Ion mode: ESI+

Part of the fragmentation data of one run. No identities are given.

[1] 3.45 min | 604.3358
mz,intensity
89.0577,53
133.0853,64
166.0891,72
177.1086,46
210.1163,19
213.0999,24
215.1157,18
219.1015,22
232.1303,20
240.1149,24
254.1355,49
276.1572,23
283.1677,43
319.1877,32
351.2119,23
363.1685,23
391.2097,19
401.2240,20
404.1407,29
437.2493,19
573.8198,22
593.3511,107
593.8503,28
601.2321,20
601.3325,68
601.8434,118
602.3589,126
604.3350,999

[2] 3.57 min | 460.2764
mz,intensity
89.0579,899
99.0797,162
107.0700,216
125.0975,142
126.0579,182
133.0853,999
143.1041,148
144.0777,780
151.0828,576
166.0893,792
167.1013,199
173.1001,145
175.0823,176
177.1106,766
180.1082,196
188.1044,880
191.1271,162
195.1093,409
199.1272,219
210.1130,411
217.1208,389
232.1302,253
235.1569,207
239.1372,307
276.1617,167
303.1360,182
305.1746,139
451.2465,139

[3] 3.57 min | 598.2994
mz,intensity
89.0589,72
104.1053,30
125.0122,34
173.0966,33
177.1063,42
184.0730,999
185.0748,43
188.1000,44
232.1293,39
254.1392,32
595.3643,477
596.3308,125
596.3715,240
598.2977,436

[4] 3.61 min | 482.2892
mz,intensity
89.0587,999
90.0649,137
95.0811,135
102.0683,230
103.0706,127
117.0963,135
133.0852,997
134.0937,165
144.0762,352
146.0926,175
166.0893,814
173.0943,262
174.0788,130
177.1102,759
180.1047,160
188.1047,617
195.1123,155
210.1149,275
213.1061,127
224.1358,125
232.1333,132
249.1151,137
265.1402,175
479.2211,157
479.2569,460
479.2951,222
480.2661,135
480.2924,147

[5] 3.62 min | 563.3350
mz,intensity
89.0580,721
117.0904,187
123.0812,118
133.0853,999
151.0802,116
163.0758,116
166.0908,435
173.0969,171
177.1106,454
184.1206,176
188.1044,490
195.1087,127
199.0721,129
210.1152,369
217.1220,204
221.1448,168
232.1251,193
233.1276,146
243.1523,135
254.1416,278
283.1736,220
301.1652,135
321.1604,135
549.3134,132
559.7989,168
560.3069,217
561.2615,124
563.3393,363

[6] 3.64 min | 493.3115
mz,intensity
80.0536,153
87.0447,262
89.0605,922
102.0669,156
103.0774,101
111.0718,85
133.0855,999
146.0947,118
155.0984,403
161.0882,68
166.0925,71
177.1114,644
178.1151,137
183.1452,66
184.1213,144
188.1037,126
190.1175,63
203.1034,77
206.1365,92
210.1181,125
222.1400,74
258.1375,70
283.1733,79
476.2745,68
490.2639,190
490.7733,129
490.8076,100
491.2598,471

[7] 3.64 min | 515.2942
mz,intensity
89.0580,83
118.0926,41
129.0940,31
133.0839,82
144.0764,34
155.1026,48
166.0872,57
173.0988,45
177.1181,48
195.1107,64
210.1146,38
217.1193,42
232.0971,46
243.1632,44
261.1519,51
305.1412,41
341.2039,34
363.1095,32
375.1848,39
433.2412,38
449.2494,36
477.3073,34
511.9483,45
512.2882,84
512.7936,168
513.2816,290
513.6210,156
515.2920,999

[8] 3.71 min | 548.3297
mz,intensity
80.0589,206
87.0465,131
89.0590,610
133.0851,999
134.0881,131
150.1286,121
166.0911,295
173.1040,125
177.1112,519
184.0830,146
191.1406,137
195.1134,179
203.0696,121
217.1261,231
221.1410,273
232.1291,125
235.1580,210
239.1411,125
251.1644,191
261.1515,182
268.1599,134
321.1655,200
331.1475,161
363.8616,170
413.3398,131
447.2441,185
469.3465,128
509.2354,125

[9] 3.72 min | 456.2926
mz,intensity
89.0573,999
99.0440,147
102.0650,108
103.0771,134
121.0976,100
131.0697,144
131.0917,168
133.0849,579
147.1058,108
151.0829,176
175.1012,123
177.1126,362
181.0783,113
184.1085,144
185.1292,115
208.0851,128
221.1403,162
249.1057,100
279.1755,134
283.1723,105
337.2169,113
415.2477,105
453.2531,176
453.2905,105
453.7659,113
454.2527,123
454.2955,173
454.7382,113

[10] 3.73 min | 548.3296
mz,intensity
87.0420,167
89.0584,999
124.0809,191
133.0851,975
144.0768,325
147.1026,206
155.0988,152
166.0906,386
173.0966,240
177.1125,650
181.0486,258
188.1023,255
191.1207,146
195.1142,331
210.1154,316
221.1391,501
246.1464,213
254.1482,216
265.1451,152
268.1588,170
276.1505,237
298.1697,210
385.1874,155
493.2846,194
529.2960,161
544.7921,337
545.2988,307
546.2771,152

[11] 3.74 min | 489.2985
mz,intensity
89.0581,999
133.0850,488
147.1039,413
151.0845,431
155.0732,253
158.0914,316
164.0986,247
166.0882,408
169.1212,316
175.0864,235
177.1123,316
180.1083,350
188.1012,270
195.1104,723
201.1047,362
202.1095,299
205.1218,230
277.1819,247
297.1151,539
313.1851,339
325.0926,293
347.1816,230
417.0990,230
453.2527,281
486.2648,729
486.7669,562
487.2296,270
487.2715,333

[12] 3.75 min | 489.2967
mz,intensity
89.0598,999
101.0666,127
125.0840,114
133.0883,229
147.1007,216
151.0844,350
158.0894,157
166.0881,272
173.0959,359
177.1107,388
180.1105,136
188.1049,245
195.1127,320
217.1248,234
221.1429,109
224.1326,186
227.1278,173
232.1269,134
239.1392,186
250.1618,118
251.1654,150
261.1528,150
263.1232,111
265.1603,175
297.1922,114
486.2686,220
486.7664,164
487.2366,170

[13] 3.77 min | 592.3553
mz,intensity
87.0431,211
89.0597,999
125.0952,205
133.0849,999
135.0833,168
144.0787,184
166.0874,359
175.0959,164
177.1150,221
188.1076,271
193.0851,221
210.1093,235
217.1244,205
221.1381,161
232.1318,248
239.1377,218
247.1370,174
261.1492,178
276.1565,332
291.1523,171
293.0732,174
351.2141,184
363.2048,171
489.2493,238
573.2935,205
588.8375,228
589.3325,500
590.3336,225

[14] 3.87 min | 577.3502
mz,intensity
89.0551,322
99.0408,115
133.0872,517
173.0972,169
174.0826,156
177.1158,144
188.1002,140
195.1131,287
210.1139,137
217.1230,153
224.1341,185
228.1553,118
232.1377,230
241.1361,121
246.1507,156
267.1612,153
281.1673,153
292.1678,134
336.1094,131
349.2055,128
361.1982,128
363.1775,118
391.2316,115
463.2672,115
503.3356,220
574.3181,278
575.2794,259
575.3162,999

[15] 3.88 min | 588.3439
mz,intensity
89.0574,124
102.0716,44
103.0765,43
107.0667,35
124.0801,55
131.0870,37
133.0842,96
143.1034,40
146.0965,62
153.0839,35
155.0712,51
161.0156,53
166.0835,45
177.1104,176
179.0542,36
221.1368,43
235.1547,58
245.0682,53
246.1399,64
275.1623,46
279.1705,45
299.1284,42
323.2008,36
335.2257,44
585.3461,65
585.8452,82
586.3707,104
588.3400,999

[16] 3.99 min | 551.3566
mz,intensity
75.0429,110
80.0540,142
89.0593,369
102.0678,225
131.0730,108
133.0842,383
146.1015,121
151.1017,115
166.0909,108
177.1098,238
184.0719,133
188.1201,158
191.1282,119
199.1358,131
251.1570,135
279.1804,167
351.1758,124
394.2284,105
435.2282,126
497.2749,110
517.3207,110
533.3058,234
548.2738,133
548.2896,183
548.8002,117
549.1899,124
549.3041,999
549.3714,137

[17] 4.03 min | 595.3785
mz,intensity
87.0422,125
89.0588,319
102.0684,127
103.0761,117
117.0894,77
124.0766,79
133.0856,404
146.0946,182
166.0608,105
177.1115,372
221.1161,99
278.1585,101
309.1828,85
351.1744,89
371.2291,99
379.2165,121
393.2103,81
403.1676,79
461.2569,93
477.2409,79
487.2634,81
533.3289,85
564.3130,91
575.3453,79
592.3281,251
592.8506,192
593.1280,87
593.3302,999

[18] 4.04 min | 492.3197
mz,intensity
87.0426,285
89.0587,934
102.0631,345
121.0678,238
124.0814,345
125.0938,470
133.0865,999
140.0998,256
146.0911,280
147.0970,244
151.0762,291
155.0959,268
165.0934,280
177.1149,410
191.1286,280
211.1255,262
221.1352,256
245.1421,262
251.0925,262
302.1702,262
406.6781,274
419.2385,351
455.2542,392
460.2604,375
489.2497,851
489.2816,940
489.7866,458
490.2473,625

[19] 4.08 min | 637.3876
mz,intensity
89.0586,519
124.0837,243
133.0855,999
147.0978,134
167.0721,203
177.1094,222
184.1060,160
199.1245,265
206.1304,189
212.1289,178
221.1298,156
234.1233,149
238.1565,131
241.1375,131
247.1218,189
265.1675,134
279.1740,163
319.1566,142
351.2165,167
369.1866,138
385.1861,174
441.2492,138
478.2784,134
488.2376,153
523.2627,163
551.3123,185
634.3565,371
635.3757,691

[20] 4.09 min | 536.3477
mz,intensity
89.0599,417
101.0688,122
102.0653,131
103.0745,169
111.0745,161
113.0589,161
115.0770,185
117.0874,242
133.0844,994
134.0861,131
137.0987,128
146.0895,275
147.1027,155
177.1111,169
207.1346,136
267.1564,117
271.1006,122
333.2064,128
355.1130,185
475.2710,133
477.2861,185
517.3263,158
518.3078,128
533.2085,144
533.2350,142
533.3080,999
534.2710,223
534.3170,354

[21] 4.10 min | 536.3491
mz,intensity
87.0427,299
89.0607,137
102.0672,235
117.0916,134
124.0811,190
133.0867,758
134.0875,137
144.0771,151
166.0882,140
177.1098,621
185.1329,157
189.0921,148
199.1270,221
227.1358,187
239.1329,165
289.1835,157
327.1046,134
335.1880,190
393.2353,176
419.2357,143
437.2283,148
477.2846,134
485.2918,143
519.3307,145
533.2205,145
533.2748,489
533.3125,999
534.2990,366

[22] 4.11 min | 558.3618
mz,intensity
89.0604,619
99.0432,219
102.0667,416
125.0928,369
133.0871,796
143.1050,655
153.0948,203
171.1121,255
177.1108,999
184.0923,203
188.0875,213
191.1420,291
193.0886,213
197.1332,239
199.1245,208
209.1396,224
221.1398,406
249.1490,219
274.9406,208
297.1890,323
305.2021,224
324.2160,255
331.1545,229
361.1975,364
389.7803,213
499.3011,364
538.3220,239
555.3195,672

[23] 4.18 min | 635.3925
mz,intensity
115.0698,125
117.0840,121
123.0848,100
133.0849,243
138.0949,140
177.1075,140
180.1069,128
189.1216,115
213.1112,125
224.1277,134
251.1279,177
279.0524,103
283.1589,168
307.1479,103
335.1838,125
351.2092,134
365.1979,240
367.2135,134
383.1728,115
387.1486,112
462.2477,109
471.1884,184
610.3447,118
619.3097,131
632.2930,103
632.3311,152
632.3722,386
633.3600,999

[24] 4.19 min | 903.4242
mz,intensity
161.1354,50
227.0627,89
245.0675,48
248.0897,48
263.0786,83
301.0966,136
319.1056,74
334.9811,44
419.2555,45
426.2162,57
454.2623,44
455.2328,102
467.2600,58
471.1199,62
471.1917,999
472.1954,266
475.2970,65
488.1469,42
508.2501,49
545.2758,42
551.3125,41
638.7153,42
801.1863,49
899.4935,52
900.4955,65
900.5593,45
901.5225,229
901.6140,41

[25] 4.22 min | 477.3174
mz,intensity
89.0588,105
129.0581,102
133.0834,129
134.0899,123
154.0958,159
173.1237,99
178.0750,102
181.1314,99
191.1334,144
207.0655,99
211.0983,180
218.1017,120
251.0850,126
259.1523,111
263.1267,105
264.0814,102
267.1252,105
305.1222,117
321.1260,111
359.2339,126
427.2320,108
443.2651,123
457.2486,108
459.2708,147
461.3261,108
474.7771,126
475.2677,999
475.7760,111

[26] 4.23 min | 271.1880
mz,intensity
86.0971,40
100.0464,43
111.0866,48
130.0713,31
133.0979,38
135.1137,69
140.1171,40
147.1087,43
153.0927,48
165.1273,34
171.0494,40
187.1097,34
191.1079,48
203.1133,54
209.0554,40
209.0797,32
212.0706,54
213.1532,35
215.0518,37
225.0355,37
225.0788,32
227.1982,32
235.1366,100
250.1063,48
251.0948,35
252.2315,34
261.1401,42
271.1888,999

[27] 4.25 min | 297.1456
mz,intensity
81.0701,86
95.0909,75
99.0768,79
107.0481,999
108.0503,285
121.0617,86
125.0610,75
129.0828,49
131.0199,62
133.0675,126
134.9970,64
137.0590,56
145.1064,62
151.0819,66
158.0968,49
159.1177,64
179.1124,51
182.0980,51
193.1198,54
201.1306,54
203.1074,56
211.1048,71
214.1538,54
251.8230,62
253.0590,92
275.1375,60
279.2574,64
295.1856,109

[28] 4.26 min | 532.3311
mz,intensity
89.0579,999
125.0959,567
133.0902,604
145.1010,654
155.1072,678
163.1169,432
165.0892,814
197.1266,469
199.1294,592
209.1380,456
213.1100,469
228.1263,493
246.1418,592
247.1516,456
261.1484,481
275.1675,493
327.1488,432
335.1775,580
336.1745,765
418.2282,432
461.2772,469
477.2904,752
495.3393,493
497.2950,518
505.2887,506
529.2653,814
529.2930,814
529.3427,715

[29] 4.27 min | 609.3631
mz,intensity
89.0576,265
100.0475,193
127.0712,222
133.0867,318
143.1016,208
154.1025,222
173.1175,275
197.1260,174
209.1521,174
235.1501,348
239.1677,174
265.0975,188
267.1526,294
297.1280,212
298.2253,188
324.2190,198
331.1892,232
335.0916,227
339.1997,179
385.1851,188
395.2365,222
430.2477,203
465.2444,227
488.3322,188
502.3432,217
531.3007,183
606.3723,323
607.3435,999

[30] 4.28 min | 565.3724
mz,intensity
89.0603,65
115.0803,51
116.0654,48
133.0881,176
134.0881,56
143.1075,55
151.1061,49
179.1045,59
191.1276,54
193.1222,47
210.1166,62
261.1436,56
280.1821,48
293.1666,94
312.1846,50
351.1288,55
434.2000,71
450.2273,53
475.2882,49
527.3376,77
547.3154,80
549.3137,49
553.5703,57
554.3493,75
562.3369,104
563.2829,215
563.3517,999
565.3708,773

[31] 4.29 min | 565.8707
mz,intensity
81.0434,66
89.0583,124
115.0785,131
117.0922,66
123.0429,90
123.1182,80
125.1019,66
136.0646,67
137.0569,71
143.1062,94
160.1099,73
177.0914,90
177.1134,316
189.0715,80
195.1123,71
209.1116,75
221.0779,76
265.1459,71
267.1583,76
313.1897,75
465.2369,67
505.3151,103
519.2928,78
563.0706,83
563.2255,89
563.2856,156
563.3527,999
564.3582,444

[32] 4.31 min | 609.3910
mz,intensity
89.0599,264
95.0468,238
101.0630,359
102.0667,370
133.0850,418
139.0733,206
159.1005,254
183.1030,180
227.1245,291
231.1628,185
271.0808,180
279.1804,328
321.2086,227
337.1584,190
393.1705,196
409.1786,201
409.2050,285
435.2337,201
443.2987,196
469.2572,185
494.1378,196
519.1995,211
590.3383,185
592.3543,217
606.2882,227
606.3328,518
607.3379,930
607.3796,999

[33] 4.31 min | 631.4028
mz,intensity
131.0894,599
157.0172,400
159.1001,599
165.0975,482
168.1008,517
173.1168,717
188.0547,400
189.1121,506
195.1065,400
199.0911,447
207.1460,423
219.0651,411
231.1539,423
293.2119,435
317.2102,447
356.6603,482
441.2419,435
475.2691,752
487.2450,482
502.2888,517
580.3876,411
595.4117,423
617.3611,776
620.3962,411
628.3698,611
628.8889,764
629.3483,999
629.3919,858

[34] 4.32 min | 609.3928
mz,intensity
80.0584,265
89.0596,515
107.0824,250
137.0956,394
141.0882,333
155.1001,272
162.1203,318
163.0748,242
181.1214,257
226.1280,265
227.1313,295
260.1135,326
275.1546,378
289.1796,348
298.1543,250
328.1585,265
334.1718,363
337.2262,280
351.1979,363
353.2039,250
356.2003,446
440.2224,288
477.2499,303
606.3589,590
606.4433,318
606.8728,250
607.3275,999
607.8808,280

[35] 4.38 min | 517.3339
mz,intensity
89.0588,999
121.0628,483
133.0876,593
135.0739,395
163.0477,395
172.1177,384
179.0430,450
191.1068,384
191.1274,472
197.1129,483
202.1180,472
235.1576,505
237.1434,472
311.2181,384
317.1640,395
319.1766,384
345.2006,384
349.1913,417
369.2344,406
459.2661,428
461.2986,428
465.2519,450
483.3016,439
501.2719,549
514.2911,560
514.9626,670
515.2468,846
515.2891,878

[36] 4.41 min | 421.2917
mz,intensity
97.0656,80
121.0661,96
123.0407,75
125.0930,86
127.0745,144
135.0771,50
165.0970,58
179.0687,51
182.0121,66
200.1104,48
211.0745,53
211.0945,56
225.1517,65
233.1103,207
249.1519,65
250.0968,60
274.1276,50
276.1416,53
315.1781,68
357.1841,53
363.1378,66
376.7082,48
401.1901,56
401.2774,68
402.1700,55
419.2423,803
419.2720,509
421.2940,999

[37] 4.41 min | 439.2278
mz,intensity
95.0877,84
109.1005,77
113.0969,72
119.0879,87
123.0792,110
124.0800,110
151.0746,82
164.1241,72
173.1234,77
193.1250,79
195.0321,74
197.1157,115
207.7795,87
225.0951,100
225.1181,82
247.0530,79
259.0889,95
267.1786,82
357.2300,95
372.1250,77
395.7611,74
401.2772,74
423.1306,92
436.2738,87
437.2201,171
437.2583,240
437.2926,110
439.2310,999

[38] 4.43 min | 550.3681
mz,intensity
87.0428,238
89.0567,317
123.0798,307
127.1099,275
133.0876,375
142.0896,317
177.1110,423
184.0715,370
197.1261,312
221.1398,254
227.1295,259
267.1636,249
309.1670,238
335.1913,434
341.1989,344
341.2257,254
349.1974,407
377.1922,270
393.2188,270
435.2415,249
515.3011,249
535.3386,259
547.2460,254
547.2985,999
547.3763,671
547.8326,280
548.2980,455
550.3696,872

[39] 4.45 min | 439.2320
mz,intensity
86.0941,47
125.0976,50
127.0797,47
133.0890,45
139.0623,52
141.0971,47
143.1078,45
144.0985,61
149.1329,69
157.1238,73
159.0491,58
181.1316,63
189.1079,47
211.0973,66
213.1452,47
227.1243,50
243.1395,45
248.1360,47
251.1241,53
266.1151,52
267.1201,59
286.1877,47
289.1543,75
292.2148,50
436.2773,230
437.2159,98
437.2790,261
439.2302,999

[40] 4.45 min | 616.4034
mz,intensity
89.0575,440
113.0582,320
183.1053,300
191.1268,284
227.9284,236
243.9410,368
244.9287,284
245.9364,436
248.9166,304
267.9410,372
268.9293,236
269.9367,448
287.9437,368
309.9564,228
311.9460,356
329.9562,400
331.9442,248
349.9661,336
373.9602,272
393.9675,412
413.9785,576
455.9822,396
457.9729,240
475.9915,527
540.0020,999
558.0232,408
613.3179,544
613.3640,268

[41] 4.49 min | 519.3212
mz,intensity
89.0593,196
101.0586,86
115.0718,94
128.1118,76
139.0732,86
175.0986,100
231.1179,74
260.1581,110
277.1485,78
291.1552,74
293.1806,99
300.1649,81
335.2138,97
338.0555,70
345.2031,73
355.1934,121
359.2027,73
373.2175,84
387.2206,81
463.2964,79
501.2951,87
511.8302,70
516.2890,74
517.2163,83
517.2790,495
517.3088,886
517.3538,105
519.3283,999

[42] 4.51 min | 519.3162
mz,intensity
89.0581,152
93.0665,121
107.0866,117
125.0933,102
150.0608,124
175.0933,171
188.1018,90
217.1423,124
223.0865,98
228.1771,95
231.1227,95
257.1533,98
263.0687,105
267.1622,105
319.1678,112
333.1650,88
335.1784,88
345.2225,157
359.2090,166
359.2368,112
407.2163,105
459.2425,126
482.2882,95
483.2899,162
501.3179,105
502.3095,100
517.2278,128
517.3115,999

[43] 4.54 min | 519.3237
mz,intensity
89.0605,82
99.0447,77
101.0588,90
103.0742,80
117.0934,70
133.0866,120
155.1088,119
167.1058,79
177.1096,75
179.1078,122
189.1172,69
211.1082,70
217.1189,82
227.0600,70
239.1247,87
319.1501,74
337.1924,79
347.2284,69
359.2120,70
361.1944,95
364.2282,70
387.2234,70
459.2630,117
461.2999,80
469.2642,82
517.3060,949
517.3760,69
519.3260,999

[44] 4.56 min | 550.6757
mz,intensity
89.0577,630
115.0768,469
125.0972,346
133.0862,392
143.1063,346
147.1199,354
161.0956,400
165.0888,354
203.1456,338
247.0914,330
251.1228,538
293.1427,400
361.2291,323
365.2047,422
377.2209,354
389.6805,346
393.2038,484
407.2199,492
409.2329,361
533.3645,422
535.3201,338
547.2957,791
547.3598,968
547.8180,538
548.3068,538
548.3707,999
548.6559,630
548.9942,469

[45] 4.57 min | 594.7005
mz,intensity
89.0582,851
103.0774,242
107.0766,331
133.0848,402
155.1060,242
169.0856,278
177.1065,360
188.1129,502
206.1323,260
207.0989,313
211.1340,254
214.1171,290
221.1488,443
241.1204,278
267.1518,284
347.1946,260
349.2030,414
363.2142,242
431.2367,390
435.2387,284
447.2502,313
509.2964,290
551.3189,355
558.3165,260
591.3446,999
592.3184,319
592.3491,260
592.6666,414

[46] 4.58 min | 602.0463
mz,intensity
89.0640,356
99.0755,396
101.0592,703
116.0835,376
131.0849,366
133.0853,673
147.1014,425
151.0287,346
177.1168,475
197.1209,376
227.1265,643
252.1301,366
253.1435,346
261.1625,435
305.1828,564
345.2000,544
388.2390,376
440.7400,366
485.0806,356
545.3610,356
546.3318,435
563.6575,366
582.3278,376
599.2891,900
599.3196,782
599.3325,999
599.3829,564
600.3484,861

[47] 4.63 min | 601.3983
mz,intensity
75.0420,266
89.0669,286
133.0844,522
135.0807,321
171.0984,281
177.1133,351
189.1133,357
205.1592,231
206.1337,296
207.1347,256
219.7606,186
247.1516,221
251.1432,201
283.1759,351
307.1703,191
319.1028,206
359.2078,196
361.1848,226
384.2571,191
525.2759,281
567.3615,201
584.3281,221
585.2842,211
592.3583,226
598.3535,593
598.8630,542
599.2867,271
599.3455,999

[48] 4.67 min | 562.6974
mz,intensity
80.0540,319
89.0564,563
101.0566,213
107.0895,208
113.0606,380
115.0733,466
123.0395,299
133.0879,999
153.1280,228
155.0988,264
171.1027,299
173.1177,481
177.1104,365
195.1011,248
199.1254,319
199.1424,284
217.1213,299
231.1180,259
231.1535,335
235.1541,253
249.1632,218
287.1456,228
295.8282,233
347.2144,213
489.2805,238
543.3660,253
559.3279,639
560.3046,456

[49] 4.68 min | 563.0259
mz,intensity
87.0444,109
89.0610,90
101.0621,53
113.0587,57
115.0741,70
116.0798,56
133.0835,307
153.0961,70
171.1029,54
173.1203,64
177.1128,71
221.1298,67
225.1013,68
261.1404,58
263.1295,77
293.1696,64
319.1873,114
321.2065,58
377.2274,87
387.2149,67
543.3210,77
545.3195,79
545.3560,83
546.6646,72
559.3250,54
560.3107,184
561.2374,71
561.3409,999

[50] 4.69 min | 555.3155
mz,intensity
89.0649,135
123.0843,85
125.1005,77
131.0727,87
133.0867,218
155.1067,106
173.0961,124
177.0896,75
177.1128,100
185.1182,73
195.1039,95
199.1526,89
225.1093,73
227.1309,116
289.1418,83
319.1807,99
357.2385,81
367.2111,106
395.2081,102
407.2234,102
499.2813,77
509.3021,93
521.3401,108
537.3220,87
537.3907,100
552.3214,79
553.2927,327
555.3182,999

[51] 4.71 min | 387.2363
mz,intensity
83.0500,63
109.1024,78
127.1134,83
131.0705,61
143.0702,63
151.0711,68
175.1457,66
187.1089,81
193.1871,68
195.1129,91
204.1084,63
214.2023,68
223.0953,63
229.1486,63
230.0904,76
233.1437,66
244.1268,83
247.1001,111
255.0914,61
298.2814,83
318.1402,68
335.2364,86
353.2779,71
369.1973,81
381.2551,111
385.2273,99
385.2852,149
387.2343,999
